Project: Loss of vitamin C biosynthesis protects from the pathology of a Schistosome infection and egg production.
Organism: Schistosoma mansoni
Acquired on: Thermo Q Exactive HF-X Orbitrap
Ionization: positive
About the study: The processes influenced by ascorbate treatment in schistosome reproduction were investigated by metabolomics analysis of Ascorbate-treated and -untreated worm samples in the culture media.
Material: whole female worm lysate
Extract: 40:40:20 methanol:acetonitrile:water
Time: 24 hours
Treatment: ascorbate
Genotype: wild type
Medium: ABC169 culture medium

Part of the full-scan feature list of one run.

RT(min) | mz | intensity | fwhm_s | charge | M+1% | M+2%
8.66 | 390.197 | 9.1e4 | 9 | - | - | -
8.66 | 187.107 | 8.7e4 | 11 | - | - | -
8.66 | 310.095 | 8.5e4 | 23 | - | - | -
8.66 | 123.030 | 7.3e4 | 40 | - | - | -
8.68 | 276.155 | 1.9e6 | 10 | 1 | 10 | -
8.68 | 223.074 | 1.2e6 | 9 | 1 | 7 | -
8.68 | 292.113 | 9.9e5 | 8 | - | - | -
8.68 | 156.080 | 2.8e5 | 10 | - | - | -
8.68 | 314.074 | 2.2e5 | 5 | - | - | -
8.68 | 156.040 | 2.0e5 | 10 | - | - | -
8.68 | 156.114 | 1.5e5 | 5 | - | - | -
8.68 | 376.181 | 1.2e5 | 10 | - | - | -
8.68 | 318.176 | 1.2e5 | 9 | - | - | -
8.68 | 156.082 | 1.2e5 | 10 | - | - | -
8.68 | 349.171 | 1.2e5 | 11 | - | - | -
8.68 | 473.226 | 9.6e4 | 7 | - | - | -
8.68 | 950.599 | 7.0e4 | 14 | - | - | -
8.68 | 173.092 | 6.3e4 | 8 | - | - | -
8.68 | 185.091 | 6.1e4 | 13 | - | - | -
8.70 | 276.118 | 2.1e6 | 8 | 1 | 9 | -
8.70 | 384.113 | 1.4e6 | 8 | 1 | 13 | -
8.70 | 232.140 | 1.2e6 | 13 | 1 | 8 | -
8.70 | 205.081 | 8.5e5 | 8 | - | - | -
8.70 | 252.072 | 3.3e5 | 10 | - | - | -
8.70 | 88.021 | 2.4e5 | 17 | - | - | -
8.70 | 349.102 | 2.4e5 | 11 | - | - | -
8.70 | 499.213 | 2.1e5 | 18 | - | - | -
8.70 | 314.095 | 1.7e5 | 10 | - | - | -
8.70 | 888.440 | 1.7e5 | 5 | - | - | -
8.70 | 157.073 | 1.7e5 | 16 | - | - | -
8.70 | 286.042 | 1.3e5 | 9 | - | - | -
8.70 | 320.020 | 1.3e5 | 19 | - | - | -
8.70 | 675.215 | 1.1e5 | 7 | - | - | -
8.70 | 474.217 | 9.5e4 | 10 | - | - | -
8.70 | 140.081 | 8.3e4 | 19 | - | - | -
8.72 | 338.613 | 8.3e5 | 10 | - | - | -
8.72 | 212.100 | 2.1e5 | 16 | - | - | -
8.72 | 173.020 | 2.0e5 | 9 | - | - | -
8.72 | 888.197 | 1.4e5 | 25 | - | - | -
8.72 | 115.086 | 1.3e5 | 7 | - | - | -
8.72 | 187.071 | 9.3e4 | 11 | - | - | -
8.72 | 430.087 | 8.4e4 | 7 | - | - | -
8.72 | 110.050 | 6.0e4 | 5 | - | - | -
8.74 | 212.089 | 1.3e5 | 9 | - | - | -
8.76 | 503.130 | 8.5e4 | 7 | - | - | -
8.76 | 1014.791 | 7.3e4 | 16 | - | - | -
8.76 | 134.027 | 6.1e4 | 14 | - | - | -
8.78 | 242.076 | 5.9e5 | 9 | - | - | -
8.78 | 425.043 | 1.2e5 | 10 | - | - | -
8.78 | 559.157 | 1.1e5 | 14 | - | - | -
8.78 | 120.044 | 6.8e4 | 5 | - | - | -
8.78 | 611.238 | 6.3e4 | 14 | - | - | -
8.80 | 560.077 | 2.5e6 | 9 | 1 | 17 | 4
8.80 | 289.161 | 4.1e5 | 13 | - | - | -
8.80 | 582.059 | 2.7e5 | 22 | - | - | -
8.80 | 266.114 | 1.6e5 | 31 | - | - | -
8.80 | 270.147 | 1.5e5 | 16 | - | - | -
8.80 | 376.170 | 1.5e5 | 8 | - | - | -
8.80 | 253.008 | 1.1e5 | 8 | - | - | -
8.80 | 598.034 | 9.6e4 | 8 | - | - | -
8.80 | 376.145 | 9.5e4 | 26 | - | - | -
8.80 | 284.052 | 9.3e4 | 15 | - | - | -
8.80 | 391.282 | 5.6e4 | 14 | - | - | -
8.82 | 573.249 | 3.7e5 | 8 | 1 | 23 | -
8.82 | 316.082 | 2.1e5 | 21 | - | - | -
8.82 | 294.100 | 1.8e5 | 5 | - | - | -
8.82 | 278.097 | 1.6e5 | 11 | - | - | -
8.82 | 193.133 | 1.2e5 | 20 | - | - | -
8.82 | 505.009 | 9.7e4 | 11 | - | - | -
8.82 | 459.207 | 9.5e4 | 7 | - | - | -
8.82 | 888.569 | 9.3e4 | 11 | - | - | -
8.82 | 231.026 | 7.7e4 | 9 | - | - | -
8.82 | 180.086 | 7.0e4 | 7 | - | - | -
8.83 | 88.076 | 1.9e6 | 40 | - | - | -
8.83 | 335.073 | 1.8e6 | 8 | 1 | 11 | -
8.83 | 456.161 | 8.6e5 | 10 | 1 | 20 | -
8.83 | 212.089 | 2.6e5 | 10 | - | - | -
8.83 | 132.065 | 2.2e5 | 30 | - | - | -
8.83 | 194.084 | 1.8e5 | 23 | - | - | -
8.83 | 175.082 | 1.5e5 | 8 | - | - | -
8.83 | 212.037 | 1.5e5 | 18 | - | - | -
8.83 | 810.598 | 1.4e5 | 6 | - | - | -
8.83 | 278.994 | 1.0e5 | 22 | - | - | -
8.83 | 381.628 | 1.0e5 | 8 | - | - | -
8.83 | 360.149 | 1.0e5 | 13 | - | - | -
8.83 | 155.081 | 8.8e4 | 16 | - | - | -
8.83 | 82.065 | 8.7e4 | 48 | - | - | -
8.83 | 87.092 | 7.1e4 | 13 | - | - | -
8.83 | 95.085 | 6.9e4 | 18 | - | - | -
8.83 | 233.058 | 5.9e4 | 8 | - | - | -
8.83 | 716.614 | 5.6e4 | 9 | - | - | -
8.83 | 154.086 | 5.0e4 | 15 | - | - | -
8.85 | 221.076 | 3.4e5 | 32 | - | - | -
8.85 | 357.055 | 2.3e5 | 9 | - | - | -
8.85 | 213.159 | 1.1e5 | 52 | - | - | -
8.85 | 333.168 | 9.1e4 | 28 | - | - | -
8.85 | 836.614 | 8.2e4 | 17 | - | - | -
8.85 | 806.567 | 8.1e4 | 37 | - | - | -
8.85 | 483.182 | 7.6e4 | 14 | - | - | -
8.85 | 136.075 | 7.4e4 | 22 | - | - | -
8.85 | 150.112 | 7.3e4 | 10 | - | - | -
8.85 | 193.001 | 6.8e4 | 7 | - | - | -
8.85 | 951.383 | 5.6e4 | 7 | - | - | -
8.85 | 167.081 | 5.6e4 | 15 | - | - | -
8.85 | 403.180 | 5.6e4 | 18 | - | - | -
8.87 | 248.087 | 4.8e5 | 10 | - | - | -
8.87 | 261.155 | 1.6e5 | 10 | - | - | -
8.87 | 295.149 | 1.2e5 | 21 | - | - | -
8.87 | 918.922 | 8.4e4 | 7 | - | - | -
8.87 | 139.050 | 5.7e4 | 18 | - | - | -
8.89 | 325.042 | 4.1e5 | 10 | - | - | -
8.89 | 347.024 | 9.8e4 | 8 | - | - | -
8.89 | 322.077 | 8.5e4 | 6 | - | - | -
8.89 | 148.096 | 4.8e4 | 17 | - | - | -
8.91 | 265.111 | 1.7e6 | 44 | - | - | -
8.91 | 324.058 | 6.5e5 | 9 | - | - | -
8.91 | 112.050 | 5.4e5 | 11 | - | - | -
8.91 | 447.066 | 5.2e5 | 10 | 1 | 14 | -
8.91 | 146.980 | 3.1e5 | 42 | - | - | -
8.91 | 217.081 | 2.5e5 | 7 | - | - | -
8.91 | 144.047 | 2.3e5 | 46 | - | - | -
8.91 | 331.053 | 2.1e5 | 22 | - | - | -
8.91 | 415.137 | 1.5e5 | 8 | - | - | -
8.91 | 357.007 | 1.1e5 | 8 | - | - | -
8.91 | 808.583 | 1.0e5 | 37 | - | - | -
8.91 | 74.061 | 9.1e4 | 13 | - | - | -
8.91 | 120.080 | 9.0e4 | 55 | - | - | -
8.91 | 213.094 | 8.2e4 | 22 | - | - | -
8.91 | 510.025 | 5.4e4 | 5 | - | - | -
8.91 | 349.073 | 5.4e4 | 15 | - | - | -
8.91 | 75.100 | 4.5e4 | 8 | - | - | -
8.93 | 355.010 | 1.8e5 | 9 | - | - | -
8.93 | 244.092 | 1.5e5 | 8 | - | - | -
8.93 | 305.108 | 1.4e5 | 9 | - | - | -
8.93 | 346.040 | 1.4e5 | 10 | - | - | -
8.93 | 209.128 | 1.4e5 | 30 | - | - | -
8.93 | 951.156 | 1.1e5 | 41 | - | - | -
8.93 | 168.068 | 8.8e4 | 17 | - | - | -
8.93 | 136.087 | 5.3e4 | 7 | - | - | -
8.93 | 322.016 | 5.0e4 | 9 | - | - | -
8.93 | 236.095 | 4.9e4 | 5 | - | - | -
8.93 | 222.054 | 4.5e4 | 21 | - | - | -
8.95 | 492.240 | 1.9e5 | 17 | - | - | -
8.95 | 212.043 | 1.5e5 | 9 | - | - | -
8.95 | 508.169 | 8.8e4 | 11 | - | - | -
8.95 | 108.044 | 7.3e4 | 13 | - | - | -
8.95 | 760.584 | 7.2e4 | 33 | - | - | -
8.95 | 305.000 | 6.9e4 | 13 | - | - | -
8.97 | 227.066 | 6.5e4 | 9 | - | - | -
8.97 | 122.106 | 5.3e4 | 16 | - | - | -
8.97 | 118.092 | 4.6e4 | 8 | - | - | -
8.97 | 90.071 | 4.3e4 | 10 | - | - | -
8.99 | 96.044 | 4.1e5 | 15 | - | - | -
8.99 | 144.065 | 4.0e5 | 13 | - | - | -
8.99 | 464.234 | 3.2e5 | 11 | 1 | 25 | -
8.99 | 411.160 | 3.1e5 | 11 | - | - | -
8.99 | 157.097 | 1.0e5 | 41 | - | - | -
8.99 | 442.964 | 9.5e4 | 13 | - | - | -
8.99 | 202.180 | 7.9e4 | 21 | - | - | -
8.99 | 112.075 | 6.8e4 | 13 | - | - | -
9.01 | 226.154 | 9.9e5 | 23 | - | - | -
9.01 | 630.069 | 4.3e5 | 17 | 1 | 23 | -
9.01 | 162.075 | 3.0e5 | 11 | - | - | -
9.01 | 347.166 | 2.7e5 | 10 | - | - | -
9.01 | 337.171 | 1.7e5 | 11 | - | - | -
9.01 | 168.065 | 1.2e5 | 15 | - | - | -
9.01 | 625.113 | 1.2e5 | 10 | - | - | -
9.01 | 338.075 | 9.7e4 | 11 | - | - | -
9.01 | 350.015 | 9.1e4 | 7 | - | - | -
9.01 | 349.017 | 8.3e4 | 9 | - | - | -
9.01 | 279.093 | 8.0e4 | 26 | - | - | -
9.01 | 421.172 | 7.3e4 | 15 | - | - | -
9.01 | 802.327 | 6.6e4 | 17 | - | - | -
9.01 | 87.044 | 6.5e4 | 10 | - | - | -
9.01 | 88.039 | 6.1e4 | 19 | - | - | -
9.03 | 608.087 | 1.5e6 | 13 | 1 | 16 | 5
9.03 | 204.086 | 1.4e6 | 13 | 1 | 8 | -
9.03 | 138.055 | 1.0e6 | 11 | - | - | -
9.03 | 186.076 | 5.4e5 | 13 | - | - | -
9.03 | 346.125 | 3.3e5 | 10 | - | - | -
9.03 | 426.990 | 2.2e5 | 21 | - | - | -
9.03 | 405.008 | 2.1e5 | 11 | - | - | -
9.03 | 768.121 | 2.0e5 | 14 | 1 | 21 | -
9.03 | 652.050 | 1.9e5 | 10 | - | - | -
9.03 | 646.042 | 1.8e5 | 9 | - | - | -
9.03 | 950.706 | 1.7e5 | 13 | - | - | -
9.03 | 98.060 | 1.5e5 | 21 | - | - | -
9.03 | 465.181 | 1.2e5 | 25 | - | - | -
9.03 | 170.095 | 9.7e4 | 13 | - | - | -
9.03 | 1035.115 | 7.2e4 | 14 | - | - | -
9.03 | 145.097 | 7.1e4 | 52 | - | - | -
9.03 | 173.092 | 5.4e4 | 10 | - | - | -
9.03 | 233.058 | 5.2e4 | 8 | - | - | -
9.04 | 342.139 | 6.1e5 | 13 | 1 | 20 | -
9.04 | 248.052 | 1.1e5 | 7 | - | - | -
9.04 | 668.026 | 9.3e4 | 17 | - | - | -
9.04 | 105.074 | 8.9e4 | 54 | - | - | -
9.04 | 190.107 | 7.4e4 | 14 | - | - | -
9.04 | 832.037 | 6.7e4 | 11 | - | - | -
9.04 | 228.232 | 5.3e4 | 23 | - | - | -
